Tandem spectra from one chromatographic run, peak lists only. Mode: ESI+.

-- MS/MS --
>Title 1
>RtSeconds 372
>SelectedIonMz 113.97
#m/z,rel_int
75.03,1
89.94,1
89.97,1
90.95,44
91.02,1
91.93,1
94.95,1
96.01,1
99.01,1
100.94,13
101.94,2
102.01,1
105.94,1
108.96,4
109.96,1
113.96,100
114.09,2

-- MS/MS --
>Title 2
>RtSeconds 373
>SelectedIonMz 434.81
#m/z,rel_int
184.07,41
196.94,17
206.92,12
237.99,11
256.00,32
264.27,42
329.19,8
351.95,8
386.11,13
414.81,9
424.30,49
424.79,11
425.30,100
425.80,50
425.99,8
426.30,24
433.30,41
434.81,86

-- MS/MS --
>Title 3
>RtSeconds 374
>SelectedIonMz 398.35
#m/z,rel_int
115.96,92
133.97,90
229.92,15
247.93,21
271.93,13
295.98,15
325.98,15
336.99,14
346.99,50
348.99,15
356.99,91
358.00,16
367.00,100
367.50,24
368.00,26
377.00,97
378.00,30
378.51,20

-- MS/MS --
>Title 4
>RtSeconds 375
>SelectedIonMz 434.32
#m/z,rel_int
86.10,11
163.07,8
167.53,8
184.07,35
188.06,8
237.99,16
256.00,50
262.26,9
264.27,32
273.94,8
274.00,10
356.52,8
424.30,14
424.80,18
425.30,44
425.80,30
426.81,10
434.31,100

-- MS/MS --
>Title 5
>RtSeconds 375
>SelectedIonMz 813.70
#m/z,rel_int
86.10,2
86.13,1
125.00,4
143.01,1
184.07,100
185.08,9
425.31,2
622.03,3
623.04,1
710.24,1
771.95,1
811.60,1
811.67,3
813.68,20

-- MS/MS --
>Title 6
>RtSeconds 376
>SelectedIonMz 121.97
#m/z,rel_int
81.94,5
88.95,5
90.95,29
97.95,5
98.93,4
99.93,4
99.95,69
100.03,4
100.94,12
107.95,6
111.97,6
113.96,100
115.94,10
115.96,7
117.96,18
121.96,8
122.10,4

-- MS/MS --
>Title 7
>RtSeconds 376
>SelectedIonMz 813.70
#m/z,rel_int
86.10,3
104.11,1
125.00,5
184.07,100
185.08,7
186.08,1
461.27,2
622.03,1
729.92,3
811.67,6
813.69,29
813.78,1

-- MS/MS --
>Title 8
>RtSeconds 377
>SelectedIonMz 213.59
#m/z,rel_int
125.99,9
131.93,100
132.93,8
137.05,9
149.94,64
162.01,10
172.96,29
173.93,8
173.97,9
174.95,10
180.48,12
181.97,9
182.04,8
184.08,9
189.14,9
205.48,10
208.94,8
213.58,6

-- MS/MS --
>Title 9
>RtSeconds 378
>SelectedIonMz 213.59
#m/z,rel_int
92.90,10
108.91,8
108.93,6
125.06,7
128.59,10
131.93,100
133.93,10
149.94,17
150.94,10
172.96,17
175.58,7
182.98,9
189.92,7
190.93,7
190.97,9
192.89,7
195.12,6
213.55,8

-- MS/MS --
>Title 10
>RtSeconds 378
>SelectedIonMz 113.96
#m/z,rel_int
74.95,1
90.01,2
90.95,44
91.95,1
100.94,34
102.51,2
102.61,1
106.96,1
108.96,5
110.01,2
113.96,100
114.09,1

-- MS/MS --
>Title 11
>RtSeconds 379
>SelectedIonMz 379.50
#m/z,rel_int
113.97,18
115.96,100
133.97,73
245.94,17
246.92,12
247.94,15
314.85,18
315.98,15
326.48,14
337.49,20
346.00,27
346.99,28
347.97,17
357.00,75
358.01,20
367.00,46
367.51,12
377.00,13

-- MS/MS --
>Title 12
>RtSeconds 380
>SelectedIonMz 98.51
#m/z,rel_int
78.00,7
78.50,9
84.00,4
86.51,3
86.77,3
87.00,100
87.32,4
88.01,10
89.51,13
90.95,3
96.01,46
96.17,2
96.51,11
97.01,12
98.51,72

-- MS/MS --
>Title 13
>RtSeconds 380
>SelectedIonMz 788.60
#m/z,rel_int
184.07,100
185.08,11
212.92,4
289.93,5
395.97,5
400.89,4
540.01,4
622.03,7
632.88,6
663.16,4
669.88,4
709.88,5
729.93,9
751.83,5
753.03,5
785.64,7
788.57,9
788.62,31

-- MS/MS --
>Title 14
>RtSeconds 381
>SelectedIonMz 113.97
#m/z,rel_int
74.98,1
83.06,1
86.72,1
89.94,1
90.95,58
91.00,2
92.69,1
99.00,2
100.94,22
108.96,12
113.96,100
114.09,1

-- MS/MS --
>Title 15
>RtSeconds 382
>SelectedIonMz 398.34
#m/z,rel_int
74.93,9
113.96,11
115.96,73
133.97,48
247.93,16
325.98,11
326.98,8
335.99,11
346.99,30
357.00,49
358.00,12
367.00,100
367.50,21
368.00,18
377.00,60
378.01,16
378.50,9
387.01,9

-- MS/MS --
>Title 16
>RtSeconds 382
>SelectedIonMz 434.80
#m/z,rel_int
86.09,7
107.09,10
184.08,21
196.93,10
237.99,16
256.00,21
264.26,19
265.27,15
274.02,7
282.81,7
293.18,8
424.30,29
424.80,30
425.30,78
425.80,54
426.30,13
427.80,7
434.81,100

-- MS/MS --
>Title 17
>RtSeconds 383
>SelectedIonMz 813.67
#m/z,rel_int
104.11,1
125.00,5
184.04,3
184.07,100
185.08,5
376.09,1
520.00,1
622.03,2
729.95,1
811.67,5
813.68,27

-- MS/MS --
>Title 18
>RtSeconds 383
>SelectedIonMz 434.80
#m/z,rel_int
184.07,22
196.92,8
237.99,6
238.25,5
256.00,28
264.27,19
274.02,7
282.88,5
293.18,6
342.00,5
365.21,6
423.31,7
424.29,37
424.81,11
425.30,79
425.80,38
426.30,9
434.81,100

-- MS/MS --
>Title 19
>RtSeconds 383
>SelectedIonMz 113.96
#m/z,rel_int
90.00,1
90.95,50
100.94,25
101.94,1
108.96,9
110.94,1
113.96,100
114.09,3

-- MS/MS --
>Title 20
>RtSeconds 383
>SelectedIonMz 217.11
#m/z,rel_int
133.92,40
133.94,7
135.93,6
136.10,9
151.92,7
151.94,22
153.93,14
154.99,6
163.94,8
169.94,9
174.95,46
175.95,6
176.99,7
177.96,9
190.84,6
199.04,6
200.01,12
217.10,100

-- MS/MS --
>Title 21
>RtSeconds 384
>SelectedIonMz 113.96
#m/z,rel_int
90.95,37
91.12,1
91.95,2
95.00,1
100.94,16
108.96,5
111.96,1
113.86,1
113.96,100
114.09,1

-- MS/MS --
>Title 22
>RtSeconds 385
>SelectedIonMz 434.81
#m/z,rel_int
86.09,13
97.10,13
170.91,12
184.07,48
206.92,14
237.99,29
256.00,37
256.04,11
260.14,12
264.27,35
423.28,25
424.30,15
424.80,22
425.30,95
425.80,68
426.30,21
433.31,29
434.81,100

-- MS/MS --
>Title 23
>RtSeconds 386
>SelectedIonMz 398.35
#m/z,rel_int
113.96,10
115.96,69
133.97,47
247.93,6
325.99,13
335.99,7
336.99,9
346.99,23
347.99,14
348.99,6
356.99,59
357.99,14
367.00,100
367.50,14
367.99,20
377.00,86
377.50,13
378.00,25

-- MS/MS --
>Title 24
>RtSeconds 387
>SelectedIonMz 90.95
#m/z,rel_int
78.00,31
78.50,19
79.00,12
84.00,17
87.00,81
87.46,17
87.51,100
88.01,50
88.50,32
89.00,36

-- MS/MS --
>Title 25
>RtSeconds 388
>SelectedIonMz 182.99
#m/z,rel_int
88.93,6
89.94,3
90.95,11
97.97,9
100.94,7
106.94,4
107.95,6
112.95,9
113.96,20
114.96,3
118.94,3
130.97,14
131.97,5
141.96,100
142.96,10
150.96,3
159.97,89
177.98,3

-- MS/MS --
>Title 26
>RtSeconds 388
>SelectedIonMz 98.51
#m/z,rel_int
78.00,15
84.50,2
86.01,5
87.00,100
87.50,12
89.51,5
90.95,2
91.02,3
96.01,37
97.01,25
98.51,66

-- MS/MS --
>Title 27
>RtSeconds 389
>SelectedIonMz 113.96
#m/z,rel_int
88.95,1
89.00,1
90.95,47
91.00,1
99.01,2
100.94,30
101.51,1
102.51,1
103.51,1
108.96,6
109.96,1
113.96,100

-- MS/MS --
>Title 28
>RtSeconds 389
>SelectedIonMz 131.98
#m/z,rel_int
90.90,100
90.95,8
96.51,7
98.00,11
108.52,9
113.96,13
118.91,8
121.02,8
121.97,18
126.96,5
128.96,7
131.93,58
131.98,12
132.06,10

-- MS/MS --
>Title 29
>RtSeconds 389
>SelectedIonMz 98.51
#m/z,rel_int
78.00,27
81.96,3
82.00,4
86.01,6
87.00,78
87.50,6
88.00,5
88.50,3
88.60,2
89.51,6
89.94,4
92.95,2
93.50,4
95.01,4
96.01,52
96.51,5
97.01,10
98.51,100

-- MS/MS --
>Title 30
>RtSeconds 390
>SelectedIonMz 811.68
#m/z,rel_int
125.00,5
166.06,1
184.07,100
185.08,5
186.08,1
729.94,1
811.67,3

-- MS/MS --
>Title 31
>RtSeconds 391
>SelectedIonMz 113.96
#m/z,rel_int
90.95,39
91.95,3
100.94,27
102.51,1
103.51,1
103.95,1
104.01,1
108.96,5
113.94,1
113.96,100
114.04,1
114.09,2

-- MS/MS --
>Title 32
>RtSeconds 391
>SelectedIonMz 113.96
#m/z,rel_int
88.96,1
90.95,50
91.95,1
92.95,1
99.01,2
100.51,1
100.94,19
101.94,1
103.95,1
104.94,1
105.93,1
108.01,1
108.96,6
113.94,1
113.96,100
114.05,1
114.09,2

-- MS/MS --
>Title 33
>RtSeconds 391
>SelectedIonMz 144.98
#m/z,rel_int
77.57,3
86.95,3
91.05,5
115.96,7
116.97,4
117.96,3
121.97,100
122.97,5
125.02,6
125.53,9
131.96,22
144.98,26
145.07,6

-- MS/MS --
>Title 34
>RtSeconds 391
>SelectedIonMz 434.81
#m/z,rel_int
86.10,8
178.01,6
178.98,7
184.07,25
238.01,9
251.09,7
256.00,17
264.27,31
265.27,10
275.10,6
329.97,7
424.29,27
424.80,18
425.30,100
425.80,48
426.30,20
433.30,14
434.81,63

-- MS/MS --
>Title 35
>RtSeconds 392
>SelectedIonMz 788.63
#m/z,rel_int
86.10,3
89.02,2
125.00,6
184.07,100
185.08,5
238.00,2
296.29,2
432.18,2
559.55,2
709.96,3
711.42,3
711.94,4
729.93,3
785.63,3
786.50,3
786.66,5
788.55,3
788.62,19

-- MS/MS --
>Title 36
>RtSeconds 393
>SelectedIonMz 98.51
#m/z,rel_int
77.00,4
78.00,13
83.00,8
83.50,3
84.00,4
86.00,5
86.07,3
87.00,99
87.50,4
88.01,12
89.51,14
90.94,5
96.01,100
96.49,5
97.01,14
98.51,84

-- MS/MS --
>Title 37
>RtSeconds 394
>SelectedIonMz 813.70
#m/z,rel_int
86.10,2
125.00,4
184.07,100
185.07,4
479.25,1
729.94,2
811.67,7
813.68,42

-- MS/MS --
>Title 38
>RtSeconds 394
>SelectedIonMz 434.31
#m/z,rel_int
81.07,11
96.09,6
175.98,7
184.07,30
237.99,19
252.12,8
256.00,45
264.27,25
265.28,9
290.00,7
299.14,6
329.18,7
350.76,7
424.30,28
425.30,78
425.80,39
434.16,7
434.30,100

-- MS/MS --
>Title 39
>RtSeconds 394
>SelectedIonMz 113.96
#m/z,rel_int
79.49,1
89.95,1
90.95,53
91.00,1
95.86,1
100.94,19
101.94,1
105.95,1
108.01,2
108.96,12
110.51,2
113.96,100
114.07,1
114.09,1

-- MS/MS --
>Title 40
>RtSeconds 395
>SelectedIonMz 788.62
#m/z,rel_int
86.10,7
98.98,4
125.00,3
184.07,100
185.08,8
414.33,3
457.98,3
480.73,3
520.02,5
540.01,5
711.92,3
724.02,3
729.94,8
785.67,6
786.59,3
786.65,5
788.62,24
788.68,4

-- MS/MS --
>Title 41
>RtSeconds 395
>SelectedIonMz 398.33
#m/z,rel_int
113.96,13
115.96,76
133.97,91
184.07,12
229.92,12
245.94,12
325.99,9
346.99,47
347.99,11
357.00,54
357.99,11
367.00,100
367.50,14
368.00,11
377.00,79
377.50,10
378.00,41
389.51,12

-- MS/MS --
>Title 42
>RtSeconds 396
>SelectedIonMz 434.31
#m/z,rel_int
79.05,6
173.98,4
184.07,28
196.93,11
214.94,4
237.99,11
238.99,8
254.00,4
256.00,23
264.27,22
265.27,7
310.16,5
424.29,13
424.79,7
425.30,39
425.80,33
426.32,7
434.30,100

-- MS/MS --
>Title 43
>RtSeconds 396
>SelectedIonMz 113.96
#m/z,rel_int
78.89,1
89.93,1
90.00,1
90.95,41
91.95,1
92.00,1
98.97,1
99.94,1
100.94,16
101.51,1
108.94,1
108.96,6
110.86,1
113.96,100
114.09,1

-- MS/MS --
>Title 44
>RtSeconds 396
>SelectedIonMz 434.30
#m/z,rel_int
86.10,3
89.97,2
178.92,4
184.07,14
196.93,3
237.99,11
247.25,3
256.00,18
264.27,10
373.42,3
375.20,3
414.79,3
424.29,15
424.79,7
425.30,43
425.80,23
426.30,6
434.31,100

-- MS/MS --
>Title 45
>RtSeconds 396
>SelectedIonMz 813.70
#m/z,rel_int
86.10,4
125.00,4
184.07,100
185.08,5
186.08,1
811.66,5
813.69,25

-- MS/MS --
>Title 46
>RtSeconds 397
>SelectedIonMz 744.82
#m/z,rel_int
166.05,9
184.07,17
202.95,9
239.10,11
256.00,25
345.36,9
425.30,37
433.30,22
434.31,100
434.80,25
435.31,14
449.64,10
499.29,10
597.04,10
622.03,26
658.78,9
695.77,10
744.82,15

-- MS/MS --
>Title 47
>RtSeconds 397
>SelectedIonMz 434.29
#m/z,rel_int
170.91,6
184.07,49
211.98,8
237.99,21
238.99,7
251.64,7
256.00,43
257.01,8
264.27,34
329.19,7
347.19,8
407.21,6
424.29,26
424.79,10
425.30,58
425.80,52
426.30,7
434.30,100

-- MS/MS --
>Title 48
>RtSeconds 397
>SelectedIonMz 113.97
#m/z,rel_int
90.92,1
90.95,52
91.00,1
91.51,1
91.94,1
96.08,1
100.94,29
108.96,8
113.96,100
114.09,1

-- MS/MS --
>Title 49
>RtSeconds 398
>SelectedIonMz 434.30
#m/z,rel_int
183.02,4
184.07,18
196.93,4
214.94,5
237.99,10
256.00,23
262.25,6
264.27,32
266.28,4
329.19,5
424.30,13
424.79,11
425.30,61
425.80,24
426.30,17
426.80,7
432.80,6
434.30,100

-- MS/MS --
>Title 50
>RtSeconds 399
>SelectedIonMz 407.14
#m/z,rel_int
85.11,8
86.10,12
125.00,10
141.13,10
184.07,100
185.08,10
206.92,9
226.95,22
226.97,11
231.99,9
264.27,38
265.27,12
294.04,15
329.07,10
377.51,15
386.51,10
398.34,9
407.14,21

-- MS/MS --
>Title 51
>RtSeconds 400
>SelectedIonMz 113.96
#m/z,rel_int
89.96,1
90.00,1
90.95,45
100.94,14
101.94,1
103.02,1
103.17,1
103.94,1
108.96,7
113.93,1
113.96,100
114.09,1

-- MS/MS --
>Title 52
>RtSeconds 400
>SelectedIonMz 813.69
#m/z,rel_int
86.10,3
104.11,2
125.00,7
184.07,100
185.07,7
479.76,1
795.67,1
811.67,4
813.68,23

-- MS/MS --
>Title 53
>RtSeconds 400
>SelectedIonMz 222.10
#m/z,rel_int
125.48,27
126.49,54
127.49,16
130.97,18
130.99,19
134.49,55
135.50,21
138.02,15
143.50,28
143.99,16
155.02,15
159.53,33
168.54,100
169.04,30
200.97,41
201.58,16
210.59,28
211.09,21

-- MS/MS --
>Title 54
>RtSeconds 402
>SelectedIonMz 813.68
#m/z,rel_int
86.09,1
104.11,1
125.00,3
184.07,100
185.07,4
479.25,2
622.03,1
811.67,7
813.68,49

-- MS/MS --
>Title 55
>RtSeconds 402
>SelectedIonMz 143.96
#m/z,rel_int
91.95,7
103.96,9
106.94,8
108.95,5
113.95,6
117.98,9
121.97,100
125.02,6
126.95,8
131.96,22
133.97,6
143.97,6

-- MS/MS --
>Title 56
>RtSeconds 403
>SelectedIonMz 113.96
#m/z,rel_int
90.95,55
91.95,1
92.50,1
97.93,1
100.91,1
100.94,30
101.94,1
108.96,5
113.96,100
114.09,2

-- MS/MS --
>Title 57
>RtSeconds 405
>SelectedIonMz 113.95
#m/z,rel_int
89.96,1
90.00,1
90.95,60
91.95,1
92.00,1
92.50,1
92.95,1
97.05,2
100.94,21
101.94,1
102.97,1
108.96,5
110.52,2
113.87,1
113.96,100

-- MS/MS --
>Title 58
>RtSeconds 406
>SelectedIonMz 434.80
#m/z,rel_int
107.09,5
184.07,36
193.97,5
208.88,5
237.99,16
256.00,33
262.25,5
264.27,23
274.01,11
293.18,5
424.29,15
424.79,27
425.30,87
425.80,40
426.30,17
427.30,5
433.30,27
434.81,100

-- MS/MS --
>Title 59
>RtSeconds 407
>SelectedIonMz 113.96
#m/z,rel_int
83.06,1
89.00,1
90.00,3
90.81,1
90.95,53
91.00,2
92.95,1
93.50,1
100.94,14
101.93,1
104.93,1
108.96,4
113.89,1
113.96,100

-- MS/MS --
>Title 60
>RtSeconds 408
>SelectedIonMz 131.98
#m/z,rel_int
86.10,8
90.90,57
90.95,6
92.02,5
100.94,5
108.01,5
108.52,19
108.91,21
109.93,5
110.90,5
113.96,63
114.96,4
118.91,7
120.03,10
121.96,29
131.93,100
131.96,10
132.10,5

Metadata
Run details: blank injection
